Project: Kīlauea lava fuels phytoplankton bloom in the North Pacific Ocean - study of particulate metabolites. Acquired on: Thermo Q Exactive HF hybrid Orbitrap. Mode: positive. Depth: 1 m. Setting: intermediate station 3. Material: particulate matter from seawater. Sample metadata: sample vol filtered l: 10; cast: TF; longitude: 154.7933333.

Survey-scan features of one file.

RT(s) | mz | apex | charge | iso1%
184 | 141.9836 | 6.6e4 | - | -
184 | 273.1269 | 5.6e4 | - | -
185 | 150.0853 | 8.3e5 | 1 | 8
185 | 196.0908 | 8.3e5 | - | -
185 | 218.0726 | 2.0e5 | - | -
185 | 178.0801 | 7.7e4 | - | -
185 | 275.0641 | 3.8e4 | - | -
185 | 186.1490 | 3.5e4 | - | -
186 | 149.0790 | 4.9e4 | - | -
186 | 241.1486 | 4.3e4 | - | -
186 | 195.0846 | 3.9e4 | - | -
187 | 214.1151 | 5.9e4 | - | -
187 | 245.0957 | 5.3e4 | - | -
187 | 141.9835 | 6.2e4 | - | -
188 | 130.0081 | 5.6e5 | - | -
188 | 245.9155 | 3.8e4 | - | -
189 | 222.0986 | 8.9e4 | - | -
189 | 157.0860 | 8.1e4 | - | -
190 | 200.9912 | 4.7e4 | - | -
190 | 216.0959 | 1.5e5 | - | -
190 | 111.5221 | 4.5e4 | - | -
191 | 439.1017 | 6.9e4 | - | -
193 | 216.0948 | 1.4e5 | - | -
193 | 139.9823 | 8.6e4 | - | -
193 | 200.9913 | 4.5e4 | - | -
194 | 171.1016 | 5.4e4 | - | -
194 | 214.0640 | 4.0e4 | - | -
195 | 99.0141 | 7.0e4 | - | -
196 | 214.1149 | 5.2e4 | - | -
196 | 172.9957 | 3.6e4 | - | -
196 | 393.1531 | 1.0e5 | 1 | 24
196 | 157.0860 | 6.9e4 | - | -
196 | 111.5222 | 3.8e4 | - | -
197 | 141.9835 | 7.4e4 | - | -
198 | 141.9835 | 7.2e4 | - | -
199 | 99.0142 | 8.8e4 | - | -
199 | 214.1152 | 3.8e4 | - | -
200 | 157.0860 | 7.2e4 | - | -
201 | 222.5933 | 3.8e4 | - | -
201 | 172.9960 | 3.8e4 | - | -
201 | 116.0022 | 3.6e5 | - | -
202 | 111.5223 | 4.4e4 | - | -
204 | 111.0206 | 4.4e5 | - | -
204 | 374.2207 | 4.0e4 | - | -
204 | 157.0860 | 7.5e4 | - | -
204 | 213.2832 | 4.3e4 | - | -
204 | 214.9005 | 4.2e4 | - | -
205 | 214.0637 | 4.4e4 | - | -
205 | 380.2181 | 3.5e4 | - | -
206 | 99.0141 | 8.9e4 | - | -
206 | 433.5313 | 3.6e4 | - | -
207 | 167.0273 | 5.4e4 | - | -
209 | 176.0135 | 2.8e5 | - | -
209 | 124.0414 | 2.7e5 | - | -
209 | 324.1919 | 5.0e4 | - | -
209 | 433.0297 | 1.2e5 | - | -
210 | 171.1016 | 4.7e4 | - | -
210 | 214.1154 | 3.6e4 | - | -
210 | 185.1172 | 3.6e4 | - | -
211 | 157.0859 | 6.6e4 | - | -
211 | 172.9959 | 3.5e4 | - | -
211 | 111.5221 | 4.5e4 | - | -
213 | 111.0206 | 5.1e5 | - | -
213 | 94.5460 | 1.4e5 | - | -
213 | 180.5746 | 4.1e4 | - | -
213 | 418.5528 | 4.3e4 | - | -
214 | 111.5216 | 3.7e4 | - | -
214 | 157.0860 | 8.0e4 | - | -
215 | 99.0142 | 7.9e4 | - | -
215 | 251.1854 | 5.1e4 | - | -
215 | 111.5221 | 4.6e4 | - | -
215 | 163.0391 | 9.9e4 | - | -
215 | 273.1673 | 5.6e4 | - | -
217 | 216.0959 | 1.0e5 | - | -
217 | 415.2542 | 2.6e5 | 1 | 18
217 | 437.2362 | 1.5e5 | 1 | 20
217 | 254.0701 | 4.1e4 | - | -
218 | 120.0239 | 8.6e5 | - | -
218 | 460.3121 | 1.2e5 | 1 | 24
218 | 171.1017 | 4.8e4 | - | -
218 | 132.5314 | 3.5e4 | - | -
219 | 157.0860 | 7.4e4 | - | -
219 | 222.5920 | 5.1e4 | - | -
219 | 185.1173 | 4.0e4 | - | -
220 | 241.1048 | 4.6e4 | - | -
220 | 198.0011 | 3.9e4 | - | -
221 | 111.5222 | 5.5e4 | - | -
221 | 206.0450 | 8.1e4 | - | -
223 | 111.5217 | 4.3e4 | - | -
223 | 120.0239 | 8.1e5 | - | -
223 | 446.2601 | 1.6e5 | 1 | 24
224 | 157.0859 | 5.3e4 | - | -
224 | 217.1072 | 8.5e5 | 1 | 10
224 | 234.1338 | 2.0e5 | 1 | 12
224 | 262.1651 | 1.6e5 | 1 | 13
224 | 99.0142 | 7.9e4 | - | -
225 | 239.0892 | 2.9e5 | 1 | 10
225 | 155.0704 | 7.6e4 | - | -
225 | 173.0810 | 2.2e5 | - | -
225 | 157.0860 | 5.9e4 | - | -
226 | 279.1705 | 6.1e4 | - | -
226 | 94.5464 | 1.4e5 | - | -
226 | 260.1859 | 4.4e4 | - | -
228 | 185.1173 | 3.8e4 | - | -
228 | 111.5222 | 5.5e4 | - | -
229 | 214.1152 | 4.2e4 | - | -
229 | 157.0860 | 6.2e4 | - | -
229 | 171.1015 | 5.1e4 | - | -
229 | 188.5635 | 1.8e5 | - | -
229 | 94.5465 | 1.4e5 | - | -
229 | 460.2394 | 1.2e5 | - | -
229 | 213.2834 | 4.4e4 | - | -
230 | 216.0961 | 1.3e5 | - | -
230 | 315.0956 | 4.0e4 | - | -
231 | 111.5380 | 3.6e4 | - | -
232 | 157.0860 | 5.3e4 | - | -
232 | 111.5220 | 4.4e4 | - | -
232 | 214.1154 | 4.1e4 | - | -
232 | 172.9960 | 3.7e4 | - | -
233 | 216.0963 | 1.2e5 | - | -
233 | 180.5747 | 3.7e4 | - | -
233 | 151.0916 | 8.2e4 | - | -
233 | 171.9930 | 7.9e5 | - | -
233 | 159.0653 | 1.1e5 | - | -
233 | 241.0684 | 6.9e4 | - | -
233 | 173.1367 | 5.7e4 | - | -
233 | 213.2833 | 4.7e4 | - | -
233 | 214.9005 | 4.5e4 | - | -
233 | 329.1499 | 4.4e4 | - | -
233 | 231.1229 | 4.3e4 | - | -
233 | 114.5587 | 3.8e4 | - | -
234 | 236.1130 | 2.1e5 | - | -
234 | 94.5461 | 1.4e5 | - | -
234 | 157.1701 | 7.6e4 | - | -
234 | 329.0400 | 3.6e4 | - | -
235 | 120.0239 | 7.9e5 | - | -
235 | 183.0783 | 4.8e4 | - | -
235 | 148.0727 | 4.7e4 | - | -
235 | 172.1333 | 5.9e5 | - | -
235 | 109.1016 | 2.9e5 | - | -
235 | 217.1912 | 1.1e5 | - | -
235 | 107.0860 | 1.2e5 | - | -
235 | 267.1018 | 4.4e4 | - | -
236 | 142.1228 | 6.4e5 | 1 | 8
236 | 233.1861 | 5.4e5 | 1 | 12
236 | 210.1102 | 3.4e5 | 1 | 9
236 | 124.1123 | 3.2e5 | 1 | 9
236 | 152.0166 | 8.7e4 | - | -
236 | 146.0602 | 6.8e4 | - | -
236 | 99.0142 | 6.6e4 | - | -
236 | 152.1071 | 6.0e4 | - | -
236 | 214.0641 | 4.5e4 | - | -
236 | 125.0963 | 2.1e5 | - | -
236 | 153.0911 | 1.9e5 | - | -
236 | 135.0806 | 8.3e4 | - | -
236 | 154.5678 | 4.7e4 | - | -
236 | 173.1174 | 4.4e4 | - | -
236 | 155.1067 | 1.1e5 | - | -
236 | 222.5921 | 5.3e4 | - | -
236 | 157.0859 | 5.2e4 | - | -
236 | 111.5380 | 4.0e4 | - | -
237 | 111.0206 | 5.4e5 | - | -
237 | 111.5222 | 4.8e4 | - | -
237 | 292.0267 | 3.9e4 | - | -
239 | 130.1592 | 6.6e4 | - | -
239 | 227.1481 | 5.9e4 | - | -
239 | 94.5463 | 1.4e5 | - | -
239 | 216.0961 | 1.1e5 | - | -
239 | 157.0860 | 5.9e4 | - | -
239 | 162.0550 | 5.5e4 | - | -
240 | 99.0141 | 5.5e4 | - | -
241 | 280.1545 | 4.0e4 | - | -
241 | 123.0457 | 3.8e4 | - | -
242 | 99.0141 | 6.1e4 | - | -
242 | 157.0859 | 5.5e4 | - | -
242 | 418.2469 | 9.7e4 | - | -
242 | 172.9963 | 3.7e4 | - | -
243 | 157.0860 | 5.1e4 | - | -
243 | 212.1184 | 4.0e5 | 1 | 12
244 | 279.1705 | 8.1e4 | - | -
244 | 111.5222 | 4.9e4 | - | -
244 | 329.1497 | 3.8e4 | - | -
245 | 173.9596 | 4.0e4 | - | -
245 | 108.0579 | 8.1e4 | - | -
245 | 171.1016 | 4.5e4 | - | -
245 | 342.2390 | 1.4e5 | 1 | 20
245 | 156.1384 | 3.6e4 | - | -
246 | 174.1490 | 7.2e4 | - | -
246 | 176.9917 | 5.5e4 | - | -
246 | 102.0276 | 4.0e4 | - | -
246 | 119.0858 | 3.9e4 | - | -
246 | 216.0957 | 9.5e4 | - | -
246 | 157.0858 | 5.9e4 | - | -
246 | 217.9540 | 3.7e4 | - | -
247 | 94.5464 | 1.4e5 | - | -
247 | 260.1283 | 9.0e4 | - | -
248 | 111.0206 | 5.1e5 | - | -
248 | 156.9907 | 2.2e5 | - | -
248 | 222.5919 | 4.6e4 | - | -
248 | 184.0641 | 4.5e4 | - | -
248 | 182.0670 | 1.4e5 | - | -
248 | 481.2624 | 1.2e5 | 1 | 19
248 | 199.0936 | 5.6e4 | - | -
248 | 111.5380 | 3.9e4 | - | -
249 | 459.2804 | 1.9e5 | 1 | 26
249 | 94.5463 | 1.4e5 | - | -
249 | 504.3384 | 1.0e5 | - | -
249 | 174.9947 | 1.6e5 | - | -
249 | 157.0859 | 5.3e4 | - | -
249 | 279.1705 | 1.1e5 | - | -
250 | 119.0858 | 4.0e4 | - | -
250 | 99.0141 | 6.1e4 | - | -
251 | 157.0860 | 5.7e4 | - | -
252 | 123.0457 | 4.3e4 | - | -
252 | 120.0239 | 5.9e5 | - | -
253 | 222.5925 | 4.8e4 | - | -
253 | 171.1016 | 4.6e4 | - | -
253 | 490.2863 | 1.4e5 | 1 | 31
254 | 233.9668 | 5.2e4 | - | -
254 | 99.0141 | 4.4e4 | - | -
254 | 94.5464 | 1.4e5 | - | -
254 | 349.2236 | 3.6e5 | 1 | 18
255 | 111.5222 | 5.3e4 | - | -
255 | 405.1353 | 2.4e5 | 1 | 16
255 | 382.1499 | 1.8e5 | - | -
255 | 231.5671 | 7.4e4 | - | -
255 | 467.1059 | 6.3e4 | - | -
255 | 244.0916 | 3.7e4 | - | -
255 | 252.0803 | 1.7e5 | 2 | 23
255 | 382.1564 | 4.6e4 | - | -
256 | 99.0141 | 5.1e4 | - | -
257 | 185.1169 | 4.2e4 | - | -
257 | 156.9907 | 2.1e5 | - | -
257 | 153.0548 | 6.5e4 | - | -
257 | 222.5930 | 4.9e4 | - | -
257 | 111.9848 | 1.6e5 | - | -
258 | 111.0206 | 4.9e5 | - | -
258 | 94.5463 | 1.4e5 | - | -
258 | 157.0860 | 5.4e4 | - | -
258 | 504.2656 | 1.1e5 | - | -
259 | 185.1171 | 4.1e4 | - | -
259 | 171.1016 | 4.5e4 | - | -
260 | 342.2390 | 1.0e5 | - | -
260 | 311.1238 | 4.3e4 | - | -
260 | 111.0206 | 5.0e5 | - | -
260 | 339.1916 | 5.3e4 | - | -
260 | 392.2181 | 6.2e4 | - | -
260 | 172.9959 | 3.6e4 | - | -
261 | 149.0234 | 3.9e5 | - | -
261 | 156.9907 | 2.1e5 | - | -
261 | 102.0276 | 4.8e4 | - | -
262 | 170.4694 | 4.5e4 | - | -
262 | 102.0409 | 4.3e4 | - | -
263 | 99.0141 | 5.6e4 | - | -
263 | 156.9907 | 2.2e5 | - | -
263 | 157.0859 | 5.0e4 | - | -
263 | 171.1016 | 4.1e4 | - | -
264 | 111.0206 | 5.0e5 | - | -
264 | 94.5461 | 1.4e5 | - | -
264 | 102.0261 | 3.8e4 | - | -
265 | 119.0857 | 3.7e4 | - | -
265 | 123.9646 | 1.5e5 | - | -
266 | 222.5931 | 5.1e4 | - | -
266 | 266.8843 | 3.7e4 | - | -
266 | 121.9664 | 3.4e5 | - | -
266 | 276.1232 | 2.0e5 | 1 | 15
266 | 188.5635 | 1.7e5 | - | -
267 | 567.3745 | 3.0e5 | 1 | 33
267 | 303.1642 | 5.3e4 | - | -
267 | 94.5461 | 1.4e5 | - | -
267 | 462.2732 | 1.4e5 | 1 | 31
267 | 123.0457 | 5.2e4 | - | -
267 | 171.1016 | 4.3e4 | - | -
268 | 366.2125 | 4.8e4 | - | -
268 | 111.0206 | 4.8e5 | - | -
268 | 99.0141 | 4.7e4 | - | -
268 | 243.0431 | 4.3e4 | - | -
269 | 226.0164 | 5.5e4 | - | -
269 | 245.0409 | 4.8e4 | - | -
269 | 228.0143 | 4.7e4 | - | -
269 | 111.5222 | 5.5e4 | - | -
269 | 280.1756 | 3.7e4 | - | -
270 | 94.5466 | 1.4e5 | - | -
270 | 503.3065 | 1.1e5 | 1 | 26
270 | 216.0963 | 9.4e4 | - | -
270 | 548.3647 | 4.9e4 | - | -
270 | 157.0860 | 4.9e4 | - | -
270 | 111.5379 | 3.9e4 | - | -
270 | 525.2886 | 7.2e4 | - | -
270 | 99.0139 | 4.8e4 | - | -
270 | 172.9963 | 3.7e4 | - | -
271 | 102.0276 | 4.1e4 | - | -
271 | 288.1820 | 9.5e4 | - | -
272 | 111.0206 | 5.1e5 | - | -
272 | 94.5461 | 1.5e5 | - | -
272 | 251.0469 | 4.3e4 | - | -
273 | 188.5635 | 1.5e5 | - | -
273 | 249.1537 | 8.9e4 | - | -
273 | 157.0859 | 5.1e4 | - | -
273 | 99.0141 | 4.5e4 | - | -
274 | 95.0497 | 8.7e5 | - | -
274 | 222.5916 | 5.5e4 | - | -
275 | 534.3128 | 1.2e5 | 1 | 23
275 | 99.0141 | 5.2e4 | - | -
276 | 94.5465 | 1.5e5 | - | -
276 | 171.1016 | 3.6e4 | - | -
276 | 157.0860 | 4.9e4 | - | -
277 | 156.9907 | 2.1e5 | - | -
277 | 381.1377 | 9.1e4 | - | -
277 | 340.2598 | 7.3e4 | - | -
277 | 102.0411 | 5.9e4 | - | -
278 | 111.0206 | 5.0e5 | - | -
278 | 123.0458 | 6.9e4 | - | -
278 | 144.9936 | 4.1e4 | - | -
278 | 111.5378 | 3.7e4 | - | -
278 | 111.5217 | 5.2e4 | - | -
279 | 94.5465 | 1.7e5 | - | -
279 | 102.0276 | 4.2e4 | - | -
279 | 119.0858 | 3.5e4 | - | -
279 | 111.5378 | 3.7e4 | - | -
280 | 111.0206 | 5.2e5 | - | -
280 | 548.2921 | 7.6e4 | - | -
280 | 111.5221 | 4.3e4 | - | -
280 | 162.9982 | 4.0e4 | - | -
280 | 156.9907 | 2.1e5 | - | -
281 | 95.0497 | 8.1e5 | - | -
281 | 120.0239 | 4.8e5 | - | -
281 | 157.0860 | 4.7e4 | - | -
282 | 111.0206 | 5.4e5 | - | -
282 | 193.1021 | 4.1e4 | - | -
282 | 188.5635 | 1.3e5 | - | -
283 | 94.5461 | 1.5e5 | - | -
283 | 184.0031 | 1.3e5 | - | -
283 | 127.9669 | 4.3e4 | - | -
284 | 157.0860 | 4.9e4 | - | -
284 | 111.5380 | 3.6e4 | - | -
285 | 197.1174 | 7.1e4 | - | -
285 | 111.5220 | 5.0e4 | - | -
285 | 99.0140 | 4.1e4 | - | -
286 | 173.9592 | 3.7e4 | - | -
286 | 506.2999 | 1.4e5 | 1 | 30
286 | 222.5924 | 5.5e4 | - | -
286 | 111.5379 | 4.1e4 | - | -
287 | 564.3596 | 5.8e5 | 1 | 26
287 | 547.3330 | 5.0e4 | - | -
287 | 157.0860 | 4.3e4 | - | -
287 | 123.0458 | 6.3e4 | - | -
287 | 312.9432 | 3.8e4 | - | -
288 | 199.1330 | 4.7e4 | - | -
288 | 166.0802 | 8.0e4 | - | -
288 | 102.0411 | 4.7e4 | - | -
288 | 302.9144 | 3.7e4 | - | -
288 | 229.1639 | 7.8e4 | - | -
288 | 111.5378 | 4.0e4 | - | -
289 | 144.9947 | 4.3e4 | - | -
289 | 111.0206 | 5.4e5 | - | -
290 | 111.5220 | 5.2e4 | - | -
290 | 144.9688 | 4.4e4 | - | -
290 | 103.9560 | 2.6e5 | - | -
290 | 94.5461 | 1.7e5 | - | -
290 | 111.5380 | 4.0e4 | - | -
291 | 339.0688 | 2.7e5 | 1 | 15
291 | 188.5635 | 2.7e5 | - | -
292 | 189.0597 | 1.2e5 | - | -
292 | 578.3389 | 9.9e4 | 1 | 28
292 | 274.0898 | 5.4e4 | - | -
292 | 171.1015 | 4.9e4 | - | -
292 | 323.8834 | 3.7e4 | - | -
292 | 149.0234 | 4.2e5 | - | -
292 | 180.5746 | 5.1e4 | - | -
292 | 406.1223 | 5.0e4 | - | -
292 | 190.0583 | 4.7e4 | - | -
292 | 157.0859 | 4.6e4 | - | -
292 | 111.5380 | 4.4e4 | - | -
292 | 156.9907 | 2.2e5 | - | -
292 | 99.0142 | 5.1e4 | - | -
292 | 167.9821 | 4.6e4 | - | -
292 | 214.9006 | 4.5e4 | - | -
292 | 214.0639 | 4.2e4 | - | -
292 | 213.2831 | 4.2e4 | - | -
292 | 144.9698 | 3.8e4 | - | -
292 | 228.2323 | 3.6e4 | - | -
293 | 120.0239 | 4.2e5 | - | -
293 | 278.0272 | 3.0e5 | - | -
293 | 137.9876 | 2.0e5 | - | -
293 | 279.1593 | 1.0e5 | - | -
293 | 293.9995 | 7.5e4 | - | -
293 | 216.0958 | 1.2e5 | - | -
293 | 216.0960 | 9.4e4 | - | -
293 | 123.0457 | 6.8e4 | - | -
293 | 119.0858 | 4.7e4 | - | -
293 | 315.0955 | 3.8e4 | - | -
294 | 94.5468 | 1.6e5 | - | -
294 | 597.4217 | 1.0e5 | 1 | 27
294 | 222.5925 | 6.1e4 | - | -
294 | 111.5222 | 5.3e4 | - | -
294 | 172.9963 | 4.4e4 | - | -
294 | 144.9948 | 3.9e4 | - | -
294 | 372.0635 | 3.8e4 | - | -
294 | 111.0206 | 6.0e5 | - | -
